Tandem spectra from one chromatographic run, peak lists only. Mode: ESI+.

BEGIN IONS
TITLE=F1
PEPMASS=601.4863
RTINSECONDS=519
90.0997 5
111.0846 4
129.9881 6
265.9642 9
288.9030 5
317.1723 100
317.2245 6
318.1758 42
318.2159 4
319.1845 14
345.2069 7
347.2138 7
379.1865 4
493.3844 4
597.9092 5
599.3903 8
599.4320 6
599.4775 10
END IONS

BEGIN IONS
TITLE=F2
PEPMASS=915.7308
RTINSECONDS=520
189.0166 4
226.9491 4
309.1678 3
329.1705 21
330.1741 4
359.2044 2
362.9188 2
469.3292 100
470.3299 25
471.3361 6
629.3996 2
631.4139 4
676.4398 2
779.5673 2
844.0832 3
912.6544 3
913.6191 3
913.6645 5
END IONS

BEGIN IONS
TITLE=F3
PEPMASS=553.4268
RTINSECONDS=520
91.1255 7
136.0768 6
142.9380 10
159.9153 7
166.1074 7
179.1798 11
190.2459 7
262.2474 7
263.1949 17
301.1780 7
313.1815 100
314.1805 17
469.3374 7
471.3514 7
486.4077 8
550.3837 9
550.6284 12
551.4116 9
END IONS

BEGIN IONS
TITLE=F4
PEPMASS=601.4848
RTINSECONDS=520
88.1024 5
137.1250 5
158.9669 6
159.1166 5
181.0453 5
243.1917 5
265.9619 6
317.1733 100
318.1749 22
318.2120 6
319.1823 5
320.1793 7
329.1713 5
424.9221 6
497.3563 6
531.3450 5
599.4399 9
599.9135 6
END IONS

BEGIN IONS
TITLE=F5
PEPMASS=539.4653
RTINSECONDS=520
129.9854 53
149.0978 57
171.0308 56
184.8809 47
227.1385 48
259.1267 57
287.1511 52
309.2831 43
327.3399 42
387.3144 53
469.3333 93
469.4106 58
470.3445 44
471.3288 100
537.3326 53
537.3660 43
537.3832 65
537.4913 43
END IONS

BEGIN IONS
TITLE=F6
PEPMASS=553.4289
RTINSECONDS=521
58.9667 5
105.0733 4
129.0576 4
134.0985 4
142.9362 5
224.8458 5
233.0659 4
263.1956 7
312.1715 6
313.1819 100
314.1833 16
315.1794 9
316.2006 5
400.1780 4
485.3619 5
550.6382 9
551.4319 6
551.4687 7
END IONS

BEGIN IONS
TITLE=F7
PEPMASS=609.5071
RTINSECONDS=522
113.0191 42
133.1010 35
135.0033 35
171.0648 38
186.8955 36
200.9524 34
226.2195 38
241.7946 42
321.1847 36
351.2219 37
351.2964 41
471.3405 36
543.4355 35
573.4000 38
576.3694 35
604.7652 46
606.4411 56
607.4536 100
END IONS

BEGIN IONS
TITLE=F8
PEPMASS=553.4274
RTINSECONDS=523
142.9398 13
145.1137 9
202.1382 7
203.1800 6
215.0736 6
263.1974 11
265.1961 6
299.3487 6
312.2914 8
312.6956 6
313.1824 100
314.1805 17
372.3635 6
471.4167 7
472.3282 6
485.3650 9
517.3257 7
551.3641 10
END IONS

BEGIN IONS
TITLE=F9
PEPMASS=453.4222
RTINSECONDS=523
84.1023 56
120.0792 66
121.1012 100
181.9537 51
197.0700 61
199.1917 58
205.0408 46
212.0533 61
232.1046 59
247.1025 61
279.1177 59
314.1884 61
357.1575 56
433.2510 68
435.4189 64
442.9702 69
450.3290 59
451.2241 47
END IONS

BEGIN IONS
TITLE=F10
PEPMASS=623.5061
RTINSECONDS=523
97.8790 19
128.0566 20
149.0179 20
153.0526 20
158.9619 23
161.1323 19
209.0846 19
211.0946 38
212.0939 30
226.9530 21
322.1620 18
367.2202 18
434.3615 18
497.8205 25
531.1852 19
570.0488 20
620.4617 34
621.4469 100
END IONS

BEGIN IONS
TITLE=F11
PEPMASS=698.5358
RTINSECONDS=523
226.9520 100
276.0894 17
294.9317 32
311.2957 33
362.9276 19
386.9745 20
417.2359 24
430.9050 25
587.4145 19
631.4463 22
652.6029 18
669.4578 33
695.4145 18
695.4791 24
695.5225 46
696.1365 18
696.4745 43
696.9634 46
END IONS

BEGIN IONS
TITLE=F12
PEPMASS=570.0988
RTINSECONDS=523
130.9850 28
158.9697 83
159.9682 27
184.0331 24
216.9241 25
226.9515 100
262.1512 43
288.1902 27
301.2302 29
304.9587 23
327.2395 28
493.4286 23
565.4149 29
566.4450 24
567.4443 44
567.4758 23
568.0513 27
568.4402 38
END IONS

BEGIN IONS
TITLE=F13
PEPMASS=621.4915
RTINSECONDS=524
136.0887 32
164.9156 33
211.0953 51
234.1240 39
279.1679 41
285.1537 34
311.2167 32
313.2765 32
335.1873 54
368.2312 36
433.3441 34
550.4789 34
564.2577 32
579.4268 33
618.4709 43
618.9519 36
619.4639 100
619.6547 32
END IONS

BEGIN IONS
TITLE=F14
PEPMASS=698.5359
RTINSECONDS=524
158.9633 42
226.9487 100
362.9291 28
417.2274 33
445.2547 26
566.8806 23
625.4250 28
628.7465 25
631.4438 31
632.5018 36
634.4587 27
688.8101 24
689.4678 26
695.4956 32
695.5498 30
696.4713 37
696.5289 44
696.9619 33
END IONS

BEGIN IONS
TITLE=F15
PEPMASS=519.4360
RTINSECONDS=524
92.0354 8
105.0755 8
117.0695 8
122.1606 10
139.1118 8
153.1266 10
170.0704 11
207.8784 10
241.0850 17
263.1635 100
264.1650 40
265.1689 9
289.1400 10
301.2048 10
381.2807 8
478.2464 8
517.2585 10
517.4146 11
END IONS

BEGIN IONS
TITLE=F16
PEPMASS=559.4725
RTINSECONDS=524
83.0190 10
131.8994 12
141.0535 19
145.1067 10
197.0954 10
207.1536 11
217.0577 12
261.1446 38
273.1437 15
274.1470 11
275.1635 100
275.2115 12
276.1646 52
290.1824 10
303.1965 18
315.1800 10
412.4156 10
557.4654 20
END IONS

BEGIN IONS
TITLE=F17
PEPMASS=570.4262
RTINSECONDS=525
106.0501 31
118.9901 33
123.0458 28
129.9880 30
158.9661 44
226.9504 100
251.2116 29
265.9600 30
334.8524 36
362.9197 29
413.0822 29
427.5177 30
470.2954 31
560.6592 33
567.8629 28
568.4010 30
568.4537 37
568.8838 30
END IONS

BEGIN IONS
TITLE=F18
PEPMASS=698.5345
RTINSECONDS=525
117.0891 25
226.9527 100
294.9350 26
359.2171 33
362.9314 25
443.3105 43
653.8397 25
663.1934 31
669.4838 51
683.6436 32
686.4177 26
689.6569 26
694.5623 29
695.4962 76
696.4976 59
696.5463 49
696.6454 29
696.8005 30
END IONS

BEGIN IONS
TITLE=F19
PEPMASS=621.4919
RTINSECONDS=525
141.0937 36
164.9218 68
211.0965 66
252.8820 33
338.3626 32
341.2021 48
343.2083 35
361.2360 57
362.2307 49
364.2473 32
372.9096 32
434.3461 46
488.3192 34
530.4995 33
600.0571 34
618.4260 51
618.4761 72
619.4540 100
END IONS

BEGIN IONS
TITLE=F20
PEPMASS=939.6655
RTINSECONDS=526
176.1060 40
185.0415 40
226.9522 100
362.9387 74
405.1324 54
521.2954 54
522.3198 42
545.3990 55
631.4256 45
683.3647 73
698.4897 82
700.0146 48
764.5505 51
767.5574 49
831.6370 82
873.6058 56
937.6432 78
937.6845 73
END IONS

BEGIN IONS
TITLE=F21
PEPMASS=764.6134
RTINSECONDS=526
170.0966 55
187.1109 56
205.1211 56
308.9732 58
317.0791 59
353.2405 74
483.2644 96
485.3167 82
513.3636 67
544.5192 58
628.4084 56
672.7889 59
699.5085 76
749.4299 69
760.5414 56
761.6024 100
761.8055 58
762.5327 88
END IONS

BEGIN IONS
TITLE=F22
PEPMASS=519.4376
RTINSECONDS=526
73.0991 19
117.0697 18
179.0261 12
237.1432 16
263.1625 100
264.1707 18
314.1645 14
375.2981 18
403.3280 14
413.2931 15
473.3500 13
475.4376 12
502.3307 18
516.4300 14
517.3204 12
517.3925 12
517.4089 15
517.4556 16
END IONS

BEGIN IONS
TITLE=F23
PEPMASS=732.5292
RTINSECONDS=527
226.9502 43
251.1331 9
351.0514 9
362.9230 11
430.9221 13
474.2977 9
475.3057 9
645.4258 11
664.2537 12
697.4890 13
698.4905 87
698.9884 100
699.4893 45
699.9944 16
728.9767 14
729.5188 29
730.5365 29
732.5325 13
END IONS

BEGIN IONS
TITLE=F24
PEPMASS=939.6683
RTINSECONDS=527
164.9266 29
226.9517 100
265.9660 41
294.9377 31
345.2040 29
362.9310 29
387.2453 36
405.1391 40
473.3108 28
521.3525 36
597.4001 30
601.4459 33
659.4026 31
684.3508 36
685.5059 32
777.5486 33
937.6458 29
939.6565 35
END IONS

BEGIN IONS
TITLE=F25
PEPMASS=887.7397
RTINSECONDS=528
158.9240 40
158.9659 59
164.9207 63
226.9524 89
233.1181 44
265.9582 55
268.9893 46
357.1620 46
583.4695 46
630.4053 44
631.4258 46
701.5303 41
805.2178 41
843.5554 46
883.6483 43
884.6083 45
885.6746 100
885.7595 43
END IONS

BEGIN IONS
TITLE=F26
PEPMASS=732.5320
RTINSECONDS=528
158.9640 5
226.9513 7
252.8787 5
303.3017 5
477.3036 6
575.4754 7
697.4999 10
698.4877 100
698.9921 85
699.4875 35
699.9912 15
700.5006 8
728.5270 10
728.5622 5
729.3902 6
729.5195 11
729.5555 7
730.5123 11
END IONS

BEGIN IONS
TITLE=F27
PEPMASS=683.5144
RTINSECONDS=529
68.9992 16
164.9187 17
226.9509 21
345.2028 16
366.1928 17
401.2312 100
402.2360 30
429.2889 17
441.4282 16
617.4033 16
660.4627 23
679.4957 23
680.4986 25
680.5369 24
680.9645 17
681.4719 29
681.5266 24
681.9777 36
END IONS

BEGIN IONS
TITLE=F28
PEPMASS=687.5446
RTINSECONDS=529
164.9209 14
173.1566 23
185.1336 26
214.1563 20
243.1741 18
251.1236 16
273.9135 18
401.2319 40
405.2214 16
429.2745 19
617.4186 16
683.4739 30
683.9630 52
684.4728 42
684.5573 14
684.9647 23
685.4359 75
685.4966 100
END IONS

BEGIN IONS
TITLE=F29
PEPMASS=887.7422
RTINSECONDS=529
129.9902 37
158.9627 45
164.9229 75
226.9493 66
291.1757 38
430.9195 51
463.3137 38
546.3527 52
582.3646 36
599.4619 38
629.3952 40
631.4211 46
643.4096 43
787.0881 41
883.6578 38
883.8947 38
884.6462 68
885.6509 100
END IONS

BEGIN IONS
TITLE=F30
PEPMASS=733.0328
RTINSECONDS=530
226.9488 5
265.9603 5
388.2903 3
430.9236 3
555.3979 4
628.0684 5
690.9775 3
698.3646 3
698.4857 100
698.9885 66
699.4887 28
699.9927 9
700.4887 9
700.9977 5
702.8364 3
729.5263 4
730.5274 4
731.5023 7
END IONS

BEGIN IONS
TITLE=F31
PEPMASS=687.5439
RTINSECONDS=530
115.1111 16
164.9181 18
173.1543 52
231.1961 20
232.1927 18
271.9247 20
371.2382 19
401.2261 26
403.2440 16
429.2786 37
661.4677 17
683.4671 25
683.9659 36
684.4760 29
684.9657 47
685.4415 100
685.4987 80
686.0053 16
END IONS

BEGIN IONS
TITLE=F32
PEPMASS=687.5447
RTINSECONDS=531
117.0908 20
173.1532 55
214.1550 23
226.9503 25
231.1983 26
289.2363 20
387.2840 20
429.2690 19
485.3549 44
486.3561 17
683.4694 26
683.9670 59
684.4704 33
684.5381 17
684.9811 17
685.4346 100
685.5034 68
685.9984 18
END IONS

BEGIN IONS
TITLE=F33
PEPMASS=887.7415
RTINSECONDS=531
158.9666 33
164.9220 38
171.1375 34
226.9509 40
297.2019 31
368.1976 31
419.2679 36
430.9198 51
547.2538 33
563.3594 34
631.4058 33
633.4083 35
817.7003 34
866.7374 32
884.5842 35
884.6317 59
884.6922 40
885.6428 100
END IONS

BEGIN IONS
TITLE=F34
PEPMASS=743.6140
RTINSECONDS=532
198.9559 25
226.9493 47
235.1409 20
401.2287 28
485.2909 23
488.3263 24
541.4269 26
675.4818 27
685.9360 20
688.4904 22
727.8529 20
730.8926 20
739.5820 26
740.1255 21
740.4285 23
740.5658 29
740.6236 20
741.5274 100
END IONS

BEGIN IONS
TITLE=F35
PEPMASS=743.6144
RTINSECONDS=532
129.9897 36
158.9606 37
200.9524 49
205.0846 53
226.9524 99
265.9568 75
271.1454 42
447.2745 37
485.2894 42
486.2899 37
487.3131 66
573.3959 45
690.5583 38
698.4783 39
739.5554 48
741.5301 100
741.8200 36
741.9989 51
END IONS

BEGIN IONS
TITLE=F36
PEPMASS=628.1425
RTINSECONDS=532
155.1087 36
182.9501 38
226.9455 43
315.1537 53
315.1935 58
319.1884 46
343.1946 41
347.2205 100
348.2059 46
371.2538 65
373.2430 55
518.8735 35
609.7683 35
621.0701 37
624.4290 46
625.4682 67
625.9149 51
626.4780 54
END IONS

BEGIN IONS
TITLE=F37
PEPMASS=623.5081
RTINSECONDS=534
112.0510 8
157.0980 15
158.9672 14
160.1396 9
189.0442 8
198.1437 9
211.0947 100
211.1316 14
213.1662 8
228.1262 7
256.2417 12
287.2732 10
340.3590 10
349.7260 7
395.3684 25
396.3668 20
485.3482 8
621.4781 19
END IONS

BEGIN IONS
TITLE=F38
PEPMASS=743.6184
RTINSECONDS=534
129.9886 41
173.1443 38
227.9580 48
265.9614 100
295.1527 41
314.8518 36
433.2125 45
444.2187 34
459.8320 35
471.3125 51
485.2902 87
486.2861 83
487.3182 45
698.4891 36
698.9839 51
713.5072 38
740.5715 43
741.5347 96
END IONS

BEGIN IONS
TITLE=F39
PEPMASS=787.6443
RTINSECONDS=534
179.0073 39
226.9508 78
365.1431 42
380.9548 36
387.7578 42
531.3545 59
623.4736 40
699.5141 64
745.4874 36
754.4785 36
763.8531 40
764.1802 58
783.5494 36
784.0474 37
784.5259 41
785.1816 48
785.5583 100
785.6024 91
END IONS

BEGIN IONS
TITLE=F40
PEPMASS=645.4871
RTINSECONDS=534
118.0571 30
135.1162 26
139.0790 31
142.1705 27
164.9210 34
233.0785 100
333.1628 53
347.2203 40
385.2400 44
386.2343 34
387.2444 32
401.1898 26
586.3548 27
620.7839 33
643.4382 50
643.4805 44
643.5325 47
643.9308 28
END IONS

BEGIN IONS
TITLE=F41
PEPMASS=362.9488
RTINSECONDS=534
90.9778 25
101.0683 22
158.9651 100
161.0544 33
193.0875 25
212.0218 24
226.1661 26
226.8784 32
226.9520 23
227.0192 28
227.9520 42
243.1179 24
303.1215 22
305.1734 25
318.1880 22
333.9070 23
360.2590 28
361.2209 34
END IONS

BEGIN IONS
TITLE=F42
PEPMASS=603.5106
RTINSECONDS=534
129.9867 19
158.9611 22
197.9742 19
226.9513 28
261.0644 13
265.9630 39
319.1899 100
320.1916 30
344.2332 18
345.2110 20
401.9407 17
600.3821 13
600.4561 14
601.4013 21
601.4420 45
601.4559 20
601.4738 22
601.7381 14
END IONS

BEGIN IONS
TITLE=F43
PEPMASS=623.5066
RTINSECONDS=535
109.1138 18
129.9912 19
144.0930 16
159.1175 59
174.1376 18
192.7811 17
205.1894 16
211.0936 100
212.0948 46
215.0668 16
311.3067 16
331.2238 16
357.0344 16
396.3651 21
447.2759 16
533.3750 18
545.3640 17
608.3274 16
END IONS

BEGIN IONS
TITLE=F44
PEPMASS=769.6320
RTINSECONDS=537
123.1163 18
159.9658 17
226.9513 100
265.1801 17
389.2551 17
485.2338 21
486.2916 22
487.3071 36
513.3480 26
698.9839 18
699.4976 21
744.8467 29
745.1703 33
766.5876 20
766.7571 19
766.9884 18
767.5430 35
767.5940 40
END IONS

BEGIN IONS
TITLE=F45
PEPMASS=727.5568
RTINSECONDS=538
216.9231 32
226.9507 54
265.9659 34
445.2596 33
473.3177 32
593.4504 33
659.4587 39
661.4471 40
685.4365 100
686.4331 44
698.4884 58
723.5055 33
723.5874 37
724.5721 66
725.5087 34
725.5665 52
725.6866 29
725.9849 35
END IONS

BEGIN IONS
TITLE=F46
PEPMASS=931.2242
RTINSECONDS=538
158.9622 70
226.9494 64
233.0656 43
355.1792 51
416.2761 36
430.8782 32
615.3883 31
646.4189 34
689.4346 31
726.5439 33
729.7639 36
758.8632 39
813.5790 37
857.7095 40
884.9273 32
927.6777 100
928.6950 34
929.6780 64
END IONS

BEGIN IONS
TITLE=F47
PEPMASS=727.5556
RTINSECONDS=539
226.9539 51
262.2521 100
401.2245 99
419.3171 33
445.2421 37
474.3053 36
546.5331 33
663.5604 45
685.4364 34
686.4422 75
687.4534 40
698.4769 68
706.4927 47
709.9799 35
710.4689 40
725.1509 50
725.5082 53
725.9854 37
END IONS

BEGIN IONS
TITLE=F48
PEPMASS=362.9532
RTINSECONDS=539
91.9781 18
119.0941 19
158.8861 24
158.9647 100
203.1884 21
209.9101 20
226.9505 26
227.0398 21
242.9439 18
243.1035 37
247.2432 24
292.8609 20
299.0907 21
317.7478 19
320.1237 22
361.1333 28
361.2006 17
361.3488 17
END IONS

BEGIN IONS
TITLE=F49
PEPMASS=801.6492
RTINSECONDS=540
205.0493 37
207.1276 38
226.9535 100
288.1396 33
294.9302 35
362.9246 57
430.9075 47
450.4598 38
656.0822 35
681.4440 40
705.9601 31
782.2688 31
787.5168 37
798.5922 50
798.6917 42
799.5705 55
799.6518 39
799.8436 36
END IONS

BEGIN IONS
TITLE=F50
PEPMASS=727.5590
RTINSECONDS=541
216.9210 52
226.9529 81
443.2609 61
445.2628 68
447.9103 54
475.2953 70
483.3769 55
659.4802 61
685.4391 76
686.4424 74
698.4896 52
723.5562 65
724.0303 61
724.5782 79
724.9716 91
725.0084 64
725.5587 100
725.9965 65
END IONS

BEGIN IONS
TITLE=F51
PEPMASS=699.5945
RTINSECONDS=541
115.1069 19
120.9875 20
158.9647 32
226.9510 100
237.1071 24
261.1509 33
304.2127 22
311.3294 20
317.8863 20
357.2467 21
362.9310 27
380.2446 21
401.2234 28
415.2815 26
417.2079 24
660.9356 20
675.4413 24
696.5056 25
END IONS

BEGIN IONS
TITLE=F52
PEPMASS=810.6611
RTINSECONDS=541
158.9683 51
226.9532 100
249.1073 28
265.9649 84
294.9338 28
322.2765 28
362.9297 67
430.9121 30
673.9055 31
695.5115 34
727.4999 33
728.0061 37
772.5719 29
806.5777 34
807.5677 54
807.6788 33
807.8596 32
808.5298 40
END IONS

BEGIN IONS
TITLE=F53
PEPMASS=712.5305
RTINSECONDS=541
135.0075 57
173.1466 57
304.9705 72
345.2441 59
401.2323 67
402.2262 74
429.2661 79
430.3055 73
432.2807 87
562.0535 79
634.4734 65
667.4340 60
686.8018 77
692.1121 62
708.9648 68
709.4985 100
710.4827 72
710.5302 69
END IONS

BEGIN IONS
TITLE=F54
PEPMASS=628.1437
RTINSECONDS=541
203.0979 46
226.9506 100
317.1692 49
344.2398 51
345.2024 67
351.3080 50
373.2240 66
395.2727 50
408.2342 50
427.8464 46
571.5980 56
583.4639 47
609.3947 51
624.4370 50
624.9245 79
625.4405 79
625.4933 98
626.5041 59
END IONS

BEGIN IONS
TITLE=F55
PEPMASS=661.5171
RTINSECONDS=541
133.0667 19
172.0938 20
177.0411 20
207.0676 21
333.1695 28
345.2108 18
352.8826 18
377.2841 18
385.7434 19
403.2471 87
404.2393 36
601.4394 29
630.4376 21
658.4605 20
659.4674 100
659.5507 22
659.9691 19
661.5143 29
END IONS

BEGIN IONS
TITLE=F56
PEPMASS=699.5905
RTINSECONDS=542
158.9636 65
226.9524 100
289.1773 24
311.2968 25
312.2989 39
361.2964 31
362.9248 50
402.2437 31
417.2224 47
417.2669 30
418.2221 48
429.3371 23
525.3449 23
645.5668 22
682.1201 29
697.5206 57
697.5358 31
698.0632 22
END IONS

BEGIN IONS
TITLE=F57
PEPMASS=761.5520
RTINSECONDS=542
226.9537 18
320.1491 10
350.3213 10
367.2094 10
625.4270 10
726.5676 10
727.5046 97
728.0095 100
728.5135 53
729.0066 18
735.4927 16
757.5645 18
758.5490 10
758.5663 23
759.0421 15
759.5165 10
759.5691 35
761.5483 40
END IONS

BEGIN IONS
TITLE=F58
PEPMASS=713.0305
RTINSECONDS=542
158.9653 56
173.1510 55
214.1550 61
226.9564 74
265.9608 56
294.9409 52
362.9287 59
429.2493 51
431.2865 71
457.2855 68
468.3612 57
667.8096 57
689.4859 59
709.5238 75
709.7652 55
710.4759 100
710.5067 69
711.5107 87
END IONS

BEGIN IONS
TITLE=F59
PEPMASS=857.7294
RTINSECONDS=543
158.9648 62
186.1435 49
226.9502 70
594.4918 45
614.3054 48
627.9092 51
670.4279 57
721.5645 78
787.5168 100
792.5634 46
835.2420 48
839.8049 51
840.6984 46
845.5891 45
853.5648 49
853.7078 59
855.5273 49
855.6418 85
END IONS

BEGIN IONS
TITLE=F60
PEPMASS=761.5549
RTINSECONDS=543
158.9622 8
216.9220 14
226.9530 32
265.9607 9
485.1428 7
630.5204 7
710.4389 6
726.9934 7
727.5063 100
728.0100 52
728.5094 51
729.0124 17
729.5098 8
757.5582 10
758.5838 7
759.0413 7
759.5616 12
761.5518 17
END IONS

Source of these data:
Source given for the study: LapTop
Acquired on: maXis
Study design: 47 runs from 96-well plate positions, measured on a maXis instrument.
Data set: LapTop v2
